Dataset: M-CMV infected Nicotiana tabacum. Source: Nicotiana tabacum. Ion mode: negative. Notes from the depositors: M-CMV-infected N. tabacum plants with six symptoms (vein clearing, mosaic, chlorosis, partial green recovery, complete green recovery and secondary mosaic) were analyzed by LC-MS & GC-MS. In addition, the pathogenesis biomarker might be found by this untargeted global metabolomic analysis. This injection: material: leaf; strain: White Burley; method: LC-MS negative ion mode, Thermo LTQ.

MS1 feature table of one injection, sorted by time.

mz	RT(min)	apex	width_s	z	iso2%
291.1	1.66	1.9e3	2	-	-
110.1	1.66	1.0e3	4	-	-
357.1	1.67	4.8e3	1	-	-
370.2	1.67	1.3e3	3	-	-
231.0	1.68	2.1e3	2	-	-
474.3	1.68	9.6e2	4	1	-
420.3	1.68	7.5e2	3	-	-
266.2	1.69	2.2e3	2	-	-
416.1	1.69	9.9e2	5	-	-
417.4	1.69	9.5e2	3	-	-
369.2	1.69	5.2e3	3	-	-
301.0	1.69	4.0e3	2	1	16
352.2	1.69	2.5e3	2	-	-
267.1	1.69	2.0e3	2	-	-
111.2	1.69	1.9e3	5	-	-
391.1	1.69	1.2e3	3	-	-
743.5	1.69	8.6e2	3	1	-
384.1	1.70	1.6e3	3	-	-
304.2	1.70	1.1e3	2	-	-
529.2	1.71	4.9e3	1	1	-
434.3	1.71	8.2e2	6	-	-
571.2	1.71	7.6e2	3	-	-
367.2	1.72	3.1e3	2	1	-
251.2	1.72	2.4e3	5	-	-
393.1	1.72	1.2e3	3	-	-
361.2	1.72	9.9e2	4	-	-
590.5	1.72	7.6e2	2	-	-
328.1	1.73	4.3e3	2	-	-
366.2	1.73	7.7e2	4	-	-
488.5	1.73	7.6e2	2	-	-
351.1	1.73	2.4e3	5	-	-
261.0	1.73	1.1e3	2	-	-
358.2	1.74	2.7e3	2	-	-
431.0	1.74	2.4e3	3	1	-
666.4	1.74	1.2e3	3	1	-
311.1	1.74	8.5e2	4	-	-
132.1	1.75	4.3e3	7	-	-
243.1	1.75	3.8e3	2	-	-
464.2	1.75	2.4e3	2	1	-
217.1	1.75	2.2e3	2	-	-
293.1	1.75	1.7e3	4	-	-
429.3	1.75	1.6e3	3	-	-
244.2	1.75	1.3e3	5	-	-
515.3	1.75	1.2e3	4	1	-
333.2	1.75	1.1e3	2	-	-
430.2	1.75	8.5e2	5	-	-
375.2	1.75	7.6e2	2	-	-
187.0	1.76	4.7e3	2	-	-
230.9	1.76	4.3e3	2	-	-
111.1	1.76	1.9e3	8	-	-
403.2	1.76	1.9e3	2	-	-
246.2	1.76	9.7e2	3	-	-
178.3	1.77	3.5e3	7	-	-
339.2	1.77	2.6e3	2	1	-
230.1	1.77	1.1e3	2	-	-
385.2	1.78	4.3e3	2	1	-
447.3	1.78	2.3e3	2	1	-
280.2	1.78	7.3e2	2	-	-
263.1	1.78	3.7e3	3	-	-
279.2	1.78	1.8e3	5	-	-
369.1	1.78	1.0e3	4	-	-
233.1	1.79	1.6e3	2	-	-
262.3	1.79	1.5e3	4	-	-
431.2	1.79	1.4e3	2	1	-
398.2	1.80	1.6e3	2	-	-
379.2	1.80	1.0e3	4	-	-
351.0	1.80	8.1e2	3	-	-
258.2	1.81	4.4e3	2	1	-
317.2	1.81	3.3e3	2	-	-
229.2	1.82	1.8e3	3	-	-
361.2	1.82	1.5e3	2	1	-
371.2	1.82	7.7e2	5	-	-
504.2	1.82	4.1e3	2	1	-
389.1	1.82	1.2e3	3	1	-
572.3	1.83	1.1e3	2	-	-
428.7	1.84	2.5e3	3	-	-
385.3	1.84	2.4e3	2	-	-
287.1	1.84	2.1e3	2	-	-
473.4	1.84	8.8e2	3	-	-
243.1	1.86	1.7e3	3	-	-
308.7	1.86	7.3e2	2	-	-
381.1	1.87	2.4e3	2	-	-
421.1	1.87	1.2e3	2	-	-
335.9	1.87	1.1e3	2	-	-
387.2	1.87	9.3e2	4	-	-
354.4	1.88	3.2e3	3	-	-
192.3	1.88	2.7e3	2	-	-
311.3	1.88	2.0e3	2	1	-
509.2	1.88	1.4e3	2	-	-
277.1	1.88	7.4e2	6	-	-
345.1	1.89	5.8e3	3	1	13
504.2	1.89	2.7e3	2	-	-
232.1	1.89	2.1e3	3	-	-
433.1	1.89	1.7e3	3	1	-
329.1	1.89	1.5e3	2	-	-
393.1	1.89	7.7e2	3	-	-
405.2	1.90	8.3e2	3	-	-
403.3	1.91	1.2e3	2	1	-
315.2	1.91	3.6e3	2	-	-
342.1	1.91	2.7e3	3	-	-
230.0	1.91	2.3e3	2	-	-
343.1	1.91	1.9e3	2	-	-
244.1	1.91	1.7e3	3	-	-
231.1	1.91	1.7e3	4	-	-
385.3	1.91	1.6e3	2	-	-
384.3	1.91	1.6e3	2	-	-
333.0	1.91	1.6e3	2	-	-
240.1	1.91	1.5e3	3	-	-
218.0	1.91	1.5e3	2	-	-
290.0	1.91	1.4e3	1	-	-
451.1	1.91	1.2e3	3	-	-
344.1	1.91	1.2e3	1	-	-
399.2	1.91	1.1e3	3	-	-
233.1	1.91	1.1e3	5	-	-
234.0	1.91	1.1e3	3	-	-
382.2	1.91	1.1e3	2	-	-
341.3	1.91	1.0e3	1	-	-
359.2	1.91	9.6e2	3	-	-
365.1	1.91	8.8e2	4	-	-
280.3	1.91	8.7e2	8	-	-
333.8	1.91	8.5e2	3	-	-
400.2	1.91	8.2e2	2	-	-
401.2	1.91	7.4e2	8	-	-
358.2	1.92	1.8e3	3	-	-
239.1	1.92	1.6e3	3	-	-
265.2	1.92	1.5e3	2	-	-
228.3	1.92	1.3e3	4	-	-
289.1	1.92	1.1e3	2	-	-
274.1	1.92	8.1e2	4	-	-
307.2	1.93	4.4e3	2	1	-
254.5	1.93	2.6e3	21	-	-
270.2	1.94	4.0e3	2	1	-
373.2	1.94	2.8e3	2	1	-
235.1	1.94	1.7e3	2	-	-
246.4	1.94	9.9e2	5	-	-
222.1	1.95	3.8e3	2	-	-
236.1	1.95	3.4e3	3	-	-
369.0	1.95	2.6e3	3	1	-
248.1	1.95	2.1e3	2	-	-
210.0	1.95	1.4e3	2	-	-
247.1	1.95	1.3e3	2	-	-
532.3	1.95	1.2e3	3	-	-
383.2	1.95	1.1e3	5	-	-
371.3	1.95	1.0e3	2	-	-
226.0	1.95	1.0e3	4	-	-
275.1	1.95	9.9e2	3	-	-
351.2	1.95	9.8e2	2	-	-
473.4	1.95	8.2e2	4	-	-
551.2	1.95	1.6e3	2	-	-
245.1	1.95	1.6e3	3	-	-
260.2	1.95	8.5e2	3	-	-
176.1	1.96	3.3e3	2	-	-
208.1	1.96	1.7e3	2	-	-
449.3	1.96	1.5e3	2	-	-
415.1	1.96	9.3e2	4	-	-
421.1	1.96	9.1e2	5	-	-
181.0	1.97	3.3e3	3	-	-
343.2	1.97	1.2e3	2	-	-
375.2	1.97	8.1e2	5	-	-
265.1	1.98	2.6e3	3	-	-
515.3	1.99	3.0e3	2	1	-
266.0	1.99	2.2e3	2	-	-
257.2	1.99	1.8e3	2	-	-
335.2	1.99	1.5e3	2	-	-
331.1	1.99	1.1e3	3	-	-
424.2	1.99	7.9e2	5	-	-
419.2	1.99	7.5e2	5	-	-
328.1	1.99	2.0e3	4	-	-
263.1	1.99	8.8e2	7	-	-
327.2	2.00	3.3e3	3	-	-
329.2	2.00	1.2e3	2	-	-
287.1	2.00	8.1e2	3	-	-
374.2	2.00	8.1e2	2	-	-
504.3	2.01	2.3e3	2	1	25
111.1	2.01	2.2e3	15	-	-
398.1	2.01	2.0e3	4	-	-
352.3	2.01	1.3e3	7	-	-
769.4	2.01	7.9e2	7	-	-
431.3	2.02	2.8e3	2	-	-
278.2	2.02	1.8e3	3	-	-
401.2	2.03	2.2e3	2	1	-
250.3	2.03	2.1e3	19	-	-
481.3	2.03	1.9e3	3	1	21
499.2	2.03	1.4e3	2	-	-
314.4	2.03	1.1e3	5	-	-
433.3	2.03	8.6e2	3	-	-
295.2	2.03	3.0e3	9	-	-
120.1	2.03	2.6e3	3	-	-
309.2	2.03	2.5e3	3	1	19
154.0	2.03	2.3e3	3	-	-
436.3	2.03	2.1e3	3	1	-
359.3	2.03	1.4e3	4	-	-
427.4	2.03	1.1e3	3	-	-
511.3	2.03	8.7e2	9	-	-
416.1	2.03	8.6e2	2	-	-
357.1	2.03	8.5e2	5	-	-
345.2	2.04	3.1e3	2	1	-
536.0	2.04	3.0e3	2	1	-
597.4	2.04	1.3e3	3	-	-
598.2	2.04	1.2e3	4	-	-
387.2	2.04	1.0e3	2	-	-
250.9	2.05	1.9e3	8	-	-
445.2	2.05	7.6e2	3	-	-
372.2	2.06	1.3e3	3	-	-
371.1	2.06	1.1e3	4	-	-
489.0	2.07	2.2e3	3	-	-
407.1	2.07	1.9e3	2	-	-
288.2	2.07	1.2e3	3	-	-
286.2	2.07	8.0e2	7	-	-
488.8	2.08	2.5e3	4	-	-
382.1	2.08	2.2e3	2	-	-
504.3	2.08	1.9e3	2	-	-
319.3	2.08	1.7e3	3	1	-
499.2	2.08	1.6e3	2	1	-
258.2	2.08	1.1e3	4	-	-
362.5	2.08	8.0e2	4	-	-
333.0	2.08	8.0e2	3	-	-
403.2	2.08	1.4e3	4	-	-
404.1	2.08	7.2e2	4	-	-
449.3	2.09	5.0e3	2	1	-
224.1	2.09	2.5e3	2	-	-
411.2	2.09	1.6e3	3	-	-
624.1	2.09	9.7e2	3	-	-
244.8	2.10	1.1e3	9	-	-
132.1	2.11	5.5e3	3	-	-
206.3	2.11	1.4e3	5	-	-
316.2	2.11	1.1e3	4	-	-
388.4	2.11	7.4e2	9	-	-
289.2	2.12	1.9e3	3	1	-
387.3	2.12	1.7e3	2	-	-
343.3	2.12	7.7e2	4	-	-
337.2	2.12	4.2e3	2	1	25
182.0	2.12	3.3e3	2	-	-
688.2	2.12	2.7e3	2	1	-
315.2	2.12	1.8e3	2	-	-
603.1	2.12	8.0e2	3	-	-
382.8	2.12	7.2e2	4	-	-
592.3	2.13	4.0e3	2	1	18
178.4	2.13	2.3e3	2	-	-
296.2	2.13	1.0e3	14	-	-
317.4	2.13	9.5e2	31	-	-
264.4	2.13	8.2e2	4	-	-
267.2	2.14	1.5e3	5	-	-
265.2	2.15	1.6e3	6	-	-
595.3	2.15	8.6e2	1	-	-
188.2	2.16	3.1e3	2	-	-
231.1	2.16	1.8e3	2	-	-
491.3	2.16	1.6e3	3	-	-
259.1	2.16	1.4e3	3	-	-
268.1	2.16	1.1e3	2	-	-
266.0	2.16	1.1e3	6	-	-
272.2	2.16	1.0e3	3	-	-
430.4	2.16	7.7e2	3	-	-
260.1	2.16	7.5e2	3	-	-
517.0	2.16	4.0e3	2	-	-
532.4	2.16	3.7e3	1	-	-
650.5	2.16	3.3e3	2	1	-
248.1	2.16	2.4e3	3	-	-
244.2	2.16	2.1e3	2	-	-
246.2	2.16	1.3e3	3	-	-
937.8	2.16	1.1e3	4	-	-
856.1	2.16	9.8e2	4	-	-
478.0	2.16	9.3e2	1	-	-
322.0	2.16	8.9e2	4	-	-
270.2	2.16	8.7e2	4	-	-
585.4	2.16	8.3e2	2	-	-
647.6	2.17	5.2e3	2	-	-
663.4	2.17	2.6e3	2	-	-
201.2	2.17	2.2e3	5	-	-
414.5	2.17	1.9e3	2	-	-
308.1	2.17	1.8e3	3	-	-
856.9	2.17	1.8e3	2	-	-
370.0	2.17	1.5e3	2	-	-
516.3	2.17	1.5e3	2	-	-
446.2	2.17	1.3e3	2	-	-
230.2	2.17	1.3e3	2	-	-
836.0	2.17	1.1e3	3	-	-
958.9	2.17	9.5e2	3	-	-
220.3	2.17	9.4e2	9	-	-
302.3	2.17	8.2e2	9	-	-
481.3	2.17	7.5e2	2	-	-
625.6	2.18	5.3e3	3	-	-
292.1	2.18	3.6e3	3	1	9
253.2	2.18	3.2e3	3	-	-
623.4	2.18	2.5e3	2	-	-
412.3	2.18	2.0e3	3	-	-
646.5	2.18	1.9e3	2	-	-
383.7	2.18	1.6e3	3	-	-
291.1	2.18	9.4e2	3	-	-
858.4	2.18	9.3e2	2	-	-
509.3	2.18	9.3e2	4	-	-
622.3	2.18	8.6e2	2	-	-
451.3	2.18	8.3e2	4	-	-
438.2	2.19	4.3e3	3	-	-
335.0	2.19	1.8e3	2	-	-
411.2	2.19	1.5e3	1	-	-
321.3	2.19	1.3e3	3	-	-
340.1	2.19	1.1e3	2	-	-
644.4	2.19	8.1e2	3	1	-
407.1	2.20	2.6e3	2	1	-
258.2	2.20	1.2e3	3	-	-
434.3	2.20	1.1e3	2	-	-
297.4	2.20	9.6e2	4	-	-
260.4	2.20	8.6e2	3	-	-
429.3	2.20	1.4e3	2	-	-
251.1	2.21	1.7e3	4	-	-
386.3	2.21	1.3e3	2	-	-
485.3	2.21	8.1e2	4	-	-
289.0	2.22	3.7e3	2	1	-
245.1	2.22	3.5e3	2	-	-
423.1	2.22	1.7e3	2	1	-
288.4	2.22	1.6e3	3	-	-
687.7	2.22	8.2e2	4	-	-
612.1	2.22	8.1e2	3	-	-
344.3	2.22	7.6e2	5	-	-
688.3	2.23	1.8e3	2	-	-
481.3	2.23	7.6e2	2	-	-
411.2	2.24	1.6e3	2	-	-
445.2	2.24	8.9e2	7	-	-
247.2	2.24	4.8e3	2	-	-
180.0	2.24	2.9e3	2	-	-
357.1	2.24	1.2e3	2	-	-
605.1	2.24	1.1e3	3	1	-
449.5	2.24	8.3e2	4	-	-
244.5	2.25	9.3e2	4	-	-
490.4	2.25	8.6e2	3	-	-
389.1	2.26	1.6e3	4	-	-
385.2	2.26	8.2e2	3	-	-
349.1	2.26	7.5e2	2	-	-
144.1	2.27	3.3e3	8	-	-
289.0	2.27	2.6e3	2	-	-
417.3	2.27	1.9e3	2	1	-
250.8	2.27	1.7e3	10	-	-
517.0	2.28	5.3e3	2	-	-
307.2	2.28	4.8e3	3	-	-
461.2	2.28	2.1e3	1	1	19
433.2	2.28	1.1e3	4	-	-
369.1	2.29	1.3e3	2	-	-
363.3	2.29	1.2e3	3	-	-
350.5	2.29	1.1e3	3	-	-
644.0	2.29	1.1e3	3	-	-
434.3	2.29	9.4e2	4	-	-
277.1	2.29	7.7e2	6	-	-
192.4	2.29	3.0e3	3	-	-
407.3	2.29	2.0e3	2	-	-
429.0	2.29	1.1e3	3	-	-
330.2	2.30	9.4e2	3	-	-
409.2	2.30	8.5e2	3	-	-
258.4	2.30	8.5e2	9	-	-
218.2	2.30	7.9e2	3	-	-
336.3	2.31	3.0e3	3	-	-
420.9	2.31	2.2e3	1	-	-
385.1	2.31	1.1e3	6	-	-
401.1	2.31	7.5e2	12	-	-
422.3	2.31	7.2e2	8	-	-
399.0	2.32	2.6e3	2	-	-
536.1	2.32	1.2e3	2	-	-
495.2	2.32	7.6e2	4	-	-
372.4	2.33	1.1e3	2	-	-
594.5	2.33	8.3e2	4	-	-
343.0	2.33	7.2e2	4	-	-
393.2	2.33	2.2e3	2	1	-
592.2	2.33	1.8e3	3	-	-
515.2	2.33	1.2e3	5	-	-
361.2	2.33	1.1e3	2	-	-
296.5	2.33	9.6e2	3	-	-
491.1	2.34	1.2e3	3	1	-
279.1	2.35	5.5e3	2	1	-
265.1	2.35	3.3e3	2	-	-
479.2	2.35	2.8e3	1	1	-
417.3	2.35	2.2e3	2	1	-
784.4	2.35	1.9e3	2	1	-
539.3	2.35	1.6e3	3	-	-
272.2	2.35	9.9e2	4	-	-
542.1	2.35	9.2e2	2	-	-
236.1	2.35	8.3e2	5	-	-
375.1	2.35	8.3e2	3	-	-
349.2	2.36	1.9e3	2	-	-
431.3	2.36	1.3e3	3	-	-
319.5	2.36	8.2e2	11	-	-
597.2	2.36	7.6e2	4	-	-
605.1	2.37	2.6e3	2	1	-
525.4	2.37	1.0e3	3	-	-
358.3	2.37	7.7e2	3	-	-
514.3	2.38	2.1e3	17	-	-
377.4	2.38	9.1e2	5	-	-
567.4	2.38	9.0e2	5	-	-
356.2	2.39	3.0e3	1	-	-
706.3	2.39	2.4e3	4	1	-
471.1	2.39	8.2e2	3	-	-
683.1	2.39	7.9e2	8	-	-
350.1	2.40	2.2e3	3	-	-
160.3	2.40	1.6e3	3	-	-
554.1	2.40	1.1e3	2	-	-
430.4	2.40	1.0e3	9	-	-
297.4	2.40	1.0e3	5	-	-
371.1	2.41	3.7e3	2	-	-
323.1	2.41	1.9e3	2	-	-
386.3	2.41	1.1e3	5	-	-
390.2	2.41	9.2e2	2	-	-
